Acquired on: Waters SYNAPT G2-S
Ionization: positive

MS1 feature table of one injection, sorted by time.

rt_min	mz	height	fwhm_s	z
16.78	199.977	1.9e2	4	-
16.78	310.199	1.7e2	16	-
16.78	422.967	1.4e2	8	-
16.79	359.238	2.5e2	9	-
16.79	284.996	1.2e2	16	-
16.81	731.129	2.4e2	13	1
16.81	247.168	1.5e2	6	-
16.83	123.040	2.4e2	19	-
16.83	327.006	2.1e2	12	-
16.83	112.112	1.4e2	55	-
16.85	301.016	3.1e2	9	-
16.85	405.988	2.0e2	17	-
16.85	230.248	1.6e2	10	-
16.85	200.971	1.3e2	7	-
16.86	801.248	2.0e2	8	-
16.88	242.988	3.9e2	10	-
16.88	165.113	2.0e2	31	-
16.88	688.200	1.9e2	11	-
16.88	107.009	1.9e2	34	-
16.88	346.310	1.8e2	9	-
16.88	801.238	1.7e2	18	-
16.88	551.622	1.5e2	8	-
16.88	182.014	1.5e2	11	-
16.88	240.000	1.4e2	9	-
16.88	401.215	1.2e2	8	-
16.88	286.339	1.2e2	14	-
16.90	326.377	3.3e2	18	-
16.90	355.068	1.8e2	23	-
16.90	283.000	1.7e2	12	-
16.91	459.467	2.9e2	8	-
16.91	536.162	2.7e2	27	-
16.91	160.045	2.2e2	40	-
16.91	180.977	1.6e2	11	-
16.93	280.947	3.2e2	9	-
16.93	171.152	2.0e2	13	-
16.93	230.245	2.0e2	8	-
16.93	399.250	1.2e2	9	-
16.96	217.105	2.8e2	5	-
16.96	126.998	1.6e2	18	-
16.96	145.034	1.6e2	7	-
16.98	833.244	4.0e2	10	-
16.98	486.495	3.9e2	6	-
16.98	487.510	2.4e2	15	-
16.98	325.012	1.8e2	8	-
16.98	245.022	1.8e2	6	-
16.98	173.079	1.5e2	9	-
16.98	148.086	1.3e2	16	-
16.99	308.012	4.5e2	10	-
16.99	184.996	3.0e2	21	-
16.99	126.030	2.2e2	19	-
16.99	124.037	1.7e2	7	-
17.01	247.003	3.0e2	6	-
17.01	706.128	1.9e2	35	-
17.01	368.425	1.8e2	27	-
17.01	762.221	1.8e2	10	-
17.01	802.243	1.5e2	19	-
17.01	209.171	1.5e2	5	-
17.03	306.305	4.1e2	28	-
17.03	612.175	3.3e2	12	1
17.03	429.239	3.2e2	17	-
17.03	244.978	2.4e2	11	-
17.03	422.934	1.6e2	14	-
17.03	376.928	1.5e2	25	-
17.05	143.037	4.5e2	33	-
17.05	323.989	3.2e2	24	-
17.05	368.023	3.2e2	15	-
17.05	244.019	3.1e2	4	-
17.05	294.928	2.3e2	18	-
17.05	166.052	1.3e2	24	-
17.06	693.171	3.7e2	18	-
17.06	370.020	2.5e2	11	-
17.06	310.010	1.7e2	16	-
17.08	212.235	3.2e2	7	-
17.08	225.023	2.9e2	5	-
17.08	449.023	2.8e2	11	-
17.08	480.978	2.7e2	9	-
17.08	781.151	2.4e2	8	1
17.08	800.244	2.1e2	21	-
17.08	427.051	1.8e2	12	-
17.08	243.989	1.7e2	7	-
17.08	437.204	1.2e2	9	-
17.08	230.250	1.2e2	20	-
17.10	301.018	4.1e2	9	1
17.10	834.243	3.5e2	20	-
17.10	612.182	2.5e2	28	-
17.10	280.094	2.3e2	11	-
17.10	504.981	2.1e2	6	-
17.10	213.113	1.7e2	15	-
17.10	406.985	1.7e2	24	-
17.10	438.941	1.2e2	11	-
17.12	835.231	2.3e2	18	-
17.13	465.994	2.9e2	13	-
17.13	342.984	2.2e2	23	-
17.13	422.941	1.8e2	11	-
17.13	187.126	1.7e2	10	-
17.13	182.015	1.6e2	7	-
17.13	457.267	1.2e2	12	-
17.15	562.974	2.8e2	17	-
17.15	241.270	2.3e2	13	-
17.15	688.192	1.6e2	6	-
17.15	486.992	1.3e2	8	-
17.17	161.040	3.3e2	10	-
17.17	443.027	1.8e2	18	-
17.17	335.337	1.8e2	10	-
17.17	707.125	1.3e2	20	-
17.18	611.183	3.3e2	17	-
17.18	536.167	2.2e2	12	-
17.18	406.994	1.8e2	12	-
17.20	420.969	4.5e2	9	-
17.20	226.023	2.5e2	11	-
17.20	346.312	1.7e2	8	-
17.20	298.978	1.3e2	13	-
17.20	203.061	1.3e2	20	-
17.20	407.000	1.2e2	8	-
17.23	245.017	4.5e2	18	-
17.23	280.950	3.9e2	27	-
17.23	466.994	3.2e2	5	-
17.23	429.233	1.7e2	12	-
17.25	229.006	3.8e2	13	-
17.25	160.045	2.1e2	31	-
17.25	288.040	2.1e2	19	-
17.25	360.947	1.6e2	8	-
17.25	450.024	1.6e2	24	-
17.26	184.996	4.5e2	4	-
17.26	779.140	4.4e2	15	-
17.26	309.014	2.8e2	12	-
17.26	244.980	2.7e2	10	-
17.26	781.141	2.3e2	31	-
17.26	833.249	2.3e2	9	-
17.26	482.969	2.2e2	17	-
17.26	694.177	1.6e2	30	-
17.26	400.975	1.5e2	15	-
17.26	525.001	1.4e2	9	-
17.28	761.216	3.2e2	20	-
17.28	399.974	2.1e2	26	-
17.28	504.973	1.6e2	6	-
17.28	424.982	1.6e2	11	-
17.28	327.003	1.4e2	17	-
17.30	384.991	2.5e2	16	-
17.30	126.999	2.5e2	23	-
17.30	536.161	2.2e2	21	-
17.30	282.999	2.2e2	22	-
17.30	148.086	1.4e2	12	-
17.30	413.265	1.4e2	12	-
17.30	341.986	1.2e2	22	-
17.32	515.541	3.2e2	7	-
17.32	780.143	2.7e2	27	-
17.32	182.016	1.9e2	11	-
17.32	385.996	1.9e2	25	-
17.32	233.078	1.7e2	58	-
17.32	526.010	1.7e2	22	-
17.32	688.199	1.2e2	8	-
17.33	436.944	4.4e2	23	-
17.33	360.956	2.8e2	22	-
17.33	257.967	2.4e2	25	-
17.33	518.943	2.2e2	15	-
17.33	280.982	1.9e2	10	-
17.33	430.243	1.6e2	17	-
17.35	133.063	4.2e2	6	-
17.35	731.134	2.9e2	26	-
17.35	301.024	2.7e2	9	-
17.35	225.024	2.5e2	58	-
17.35	100.024	2.2e2	25	-
17.35	279.954	2.2e2	32	-
17.35	214.952	2.2e2	10	-
17.35	406.981	1.5e2	10	-
17.37	422.969	2.8e2	14	-
17.37	481.975	2.4e2	9	-
17.37	300.023	2.4e2	8	-
17.37	201.009	2.0e2	21	-
17.37	467.998	1.5e2	22	-
17.38	340.988	3.6e2	24	-
17.38	731.125	1.9e2	10	-
17.38	240.002	1.7e2	34	-
17.38	625.312	1.4e2	7	-
17.40	212.238	3.4e2	3	-
17.40	324.992	1.9e2	10	-
17.40	732.140	1.5e2	18	-
17.40	438.940	1.5e2	7	-
17.40	527.002	1.3e2	4	-
17.40	258.277	1.2e2	7	-
17.42	439.171	2.7e2	31	-
17.42	200.974	2.6e2	12	-
17.42	836.231	2.2e2	14	-
17.42	141.006	1.5e2	11	-
17.42	351.097	1.4e2	10	-
17.42	402.408	1.4e2	8	-
17.44	116.986	2.9e2	19	-
17.44	241.273	1.9e2	20	-
17.44	226.025	1.8e2	13	-
17.44	520.957	1.6e2	9	-
17.44	174.090	1.5e2	20	-
17.44	281.050	1.3e2	16	-
17.45	429.239	3.7e2	9	-
17.45	243.987	2.5e2	12	-
17.45	482.977	2.4e2	32	-
17.45	451.022	2.3e2	11	-
17.45	327.008	2.3e2	17	-
17.45	199.180	2.2e2	23	-
17.45	209.172	1.8e2	10	-
17.45	282.994	1.6e2	8	-
17.45	704.985	1.5e2	11	-
17.45	217.106	1.5e2	7	-
17.45	181.169	1.3e2	4	-
17.47	356.966	3.0e2	18	-
17.47	466.996	3.0e2	26	-
17.47	611.177	2.6e2	40	-
17.47	149.024	2.5e2	24	-
17.47	421.970	1.8e2	17	-
17.47	326.013	1.8e2	15	-
17.47	452.916	1.6e2	29	-
17.47	341.988	1.5e2	11	-
17.47	663.453	1.5e2	9	-
17.47	199.975	1.5e2	8	-
17.47	247.165	1.5e2	9	-
17.47	340.963	1.5e2	8	-
17.47	564.973	1.4e2	8	-
17.50	244.021	4.2e2	7	-
17.50	294.929	3.5e2	13	-
17.50	578.952	3.4e2	21	-
17.50	422.975	2.3e2	15	-
17.50	422.939	1.9e2	10	-
17.50	409.006	1.8e2	7	-
17.50	413.263	1.8e2	10	-
17.50	424.970	1.5e2	7	-
17.50	542.565	1.2e2	8	-
17.52	834.228	2.9e2	13	-
17.52	165.113	2.2e2	13	-
17.52	422.931	2.0e2	20	-
17.52	280.977	2.0e2	17	-
17.52	556.961	1.2e2	13	-
17.53	245.015	3.2e2	13	-
17.53	835.237	3.2e2	37	-
17.53	422.962	3.2e2	19	-
17.53	414.946	1.9e2	6	-
17.53	706.130	1.5e2	9	-
17.53	103.075	1.4e2	13	-
17.55	103.006	4.3e2	9	-
17.55	779.148	3.5e2	18	-
17.55	758.205	3.2e2	7	-
17.55	126.030	2.9e2	16	-
17.55	376.930	2.9e2	5	-
17.55	203.063	2.1e2	14	-
17.55	613.181	1.8e2	9	-
17.55	625.315	1.7e2	8	-
17.57	101.019	3.2e2	58	-
17.57	482.972	2.2e2	5	-
17.57	547.002	1.7e2	12	-
17.57	302.022	1.6e2	14	-
17.58	356.962	1.8e2	15	-
17.58	414.957	1.7e2	10	-
17.60	136.940	2.9e2	20	-
17.60	126.999	2.2e2	15	-
17.60	694.184	1.5e2	14	-
17.60	467.020	1.5e2	17	-
17.60	202.067	1.3e2	6	-
17.60	274.975	1.2e2	7	-
17.60	162.041	1.2e2	7	-
17.62	360.958	2.9e2	9	-
17.62	354.287	2.1e2	5	-
17.62	300.989	1.9e2	29	-
17.62	100.971	1.8e2	21	-
17.62	288.038	1.4e2	13	-
17.62	129.138	1.3e2	26	-
17.64	799.239	2.0e2	12	-
17.64	400.971	1.7e2	22	-
17.65	833.248	4.0e2	5	-
17.65	360.954	1.9e2	18	-
17.65	427.052	1.7e2	12	-
17.65	376.357	1.3e2	6	-
17.65	303.017	1.3e2	7	-
17.65	542.986	1.2e2	7	-
17.67	480.984	2.0e2	4	-
17.67	258.961	1.6e2	7	-
17.67	482.995	1.2e2	12	-
17.69	399.977	3.7e2	14	-
17.69	302.019	2.5e2	19	-
17.69	260.956	2.4e2	10	-
17.69	342.988	1.7e2	11	-
17.69	625.307	1.3e2	18	-
17.69	376.214	1.2e2	11	-
17.70	127.024	2.1e2	14	-
17.70	752.228	2.0e2	9	-
17.70	800.245	1.8e2	18	-
17.70	166.052	1.5e2	17	-
17.72	399.972	2.6e2	8	-
17.72	346.310	1.7e2	25	-
17.72	836.230	1.5e2	9	-
17.74	194.153	3.4e2	11	-
17.74	327.006	1.6e2	9	-
17.74	107.009	1.6e2	13	-
17.74	526.007	1.5e2	12	-
17.77	143.019	4.1e2	5	-
17.77	340.985	3.7e2	8	-
17.77	611.186	3.6e2	39	-
17.77	257.969	3.4e2	14	-
17.77	525.008	2.7e2	23	-
17.77	406.988	2.6e2	20	-
17.77	780.148	2.5e2	10	-
17.77	502.965	2.4e2	5	-
17.77	345.074	1.6e2	10	-
17.77	282.999	1.6e2	12	-
17.77	310.010	1.3e2	8	-
17.78	429.237	2.8e2	32	-
17.78	687.206	2.1e2	19	-
17.78	359.240	1.8e2	26	-
17.78	344.979	1.8e2	10	-
17.80	140.988	2.6e2	19	-
17.80	782.146	1.4e2	11	-
17.80	243.989	1.3e2	11	-
17.82	405.992	4.0e2	10	-
17.82	389.016	3.5e2	14	-
17.82	761.212	3.2e2	8	-
17.82	388.392	2.6e2	22	-
17.82	226.971	2.2e2	6	-
17.82	451.020	1.9e2	24	-
17.82	409.009	1.6e2	9	-
17.82	422.938	1.6e2	10	-
17.82	753.239	1.3e2	14	-
17.82	209.152	1.2e2	15	-
17.84	421.962	2.1e2	10	-
17.84	230.248	2.0e2	20	-
17.84	247.008	2.0e2	8	-
17.84	732.136	1.4e2	22	-
17.85	540.986	4.2e2	6	1
17.85	562.974	2.3e2	16	-
17.85	325.014	2.2e2	22	-
17.85	288.042	2.1e2	21	-
17.85	100.971	2.0e2	16	-
17.85	274.976	1.9e2	7	-
17.85	258.969	1.9e2	7	-
17.85	298.977	1.9e2	43	-
17.85	694.180	1.5e2	18	-
17.85	424.983	1.3e2	24	-
17.85	284.998	1.3e2	7	-
17.85	265.001	1.2e2	22	-
17.87	436.944	3.4e2	23	-
17.87	502.967	3.0e2	7	-
17.87	341.989	2.3e2	10	-
17.87	182.015	2.0e2	12	-
17.87	486.994	1.9e2	18	-
17.87	715.157	1.8e2	33	-
17.87	427.055	1.8e2	8	-
17.87	415.281	1.4e2	12	-
17.87	125.107	1.3e2	9	-
17.87	112.112	1.2e2	6	-
17.89	496.951	3.8e2	14	-
17.89	182.190	3.5e2	11	-
17.89	181.170	2.3e2	9	-
17.89	516.539	1.7e2	9	-
17.89	285.011	1.7e2	20	-
17.89	663.457	1.6e2	14	-
17.89	354.942	1.4e2	17	-
17.90	369.017	4.3e2	14	-
17.90	527.008	2.3e2	28	-
17.90	226.181	2.3e2	10	-
17.90	612.187	2.0e2	14	-
17.90	482.978	2.0e2	14	-
17.90	325.022	1.6e2	7	-
17.90	711.215	1.6e2	14	1
17.92	515.542	3.2e2	12	-
17.92	836.234	2.2e2	19	-
17.92	706.127	1.8e2	25	-
17.92	148.088	1.5e2	8	-
17.92	203.062	1.5e2	17	-
17.92	100.979	1.3e2	20	-
17.92	452.916	1.2e2	8	-
17.94	247.003	4.2e2	5	-
17.94	368.018	3.6e2	11	-
17.94	687.198	3.0e2	29	-
17.94	119.018	1.6e2	14	-
17.94	201.009	1.2e2	12	-
17.96	244.021	4.3e2	15	-
17.96	356.966	2.6e2	17	-
17.96	199.181	2.6e2	5	-
17.96	213.112	2.1e2	4	-
17.96	520.955	1.9e2	18	-
17.96	638.963	1.8e2	29	-
17.96	258.961	1.8e2	8	-
17.96	526.013	1.6e2	6	-
17.96	339.971	1.4e2	7	-
17.97	229.003	2.6e2	23	-
17.97	184.998	2.5e2	17	-
17.97	467.006	1.7e2	7	-
17.99	175.131	2.6e2	11	-
17.99	527.000	1.6e2	17	-
18.01	228.008	4.5e2	15	-
18.01	224.025	4.2e2	12	-
18.01	324.980	2.6e2	10	-
18.01	556.963	1.9e2	22	-
18.01	541.983	1.7e2	11	-
18.01	316.996	1.7e2	13	-
18.01	282.999	1.6e2	15	-
18.01	443.029	1.2e2	17	-
18.01	167.048	1.2e2	10	-
18.04	143.019	3.4e2	7	-
18.04	482.967	2.3e2	6	-
18.04	422.980	2.1e2	13	-
18.04	401.212	1.5e2	8	-
18.04	546.999	1.4e2	9	-
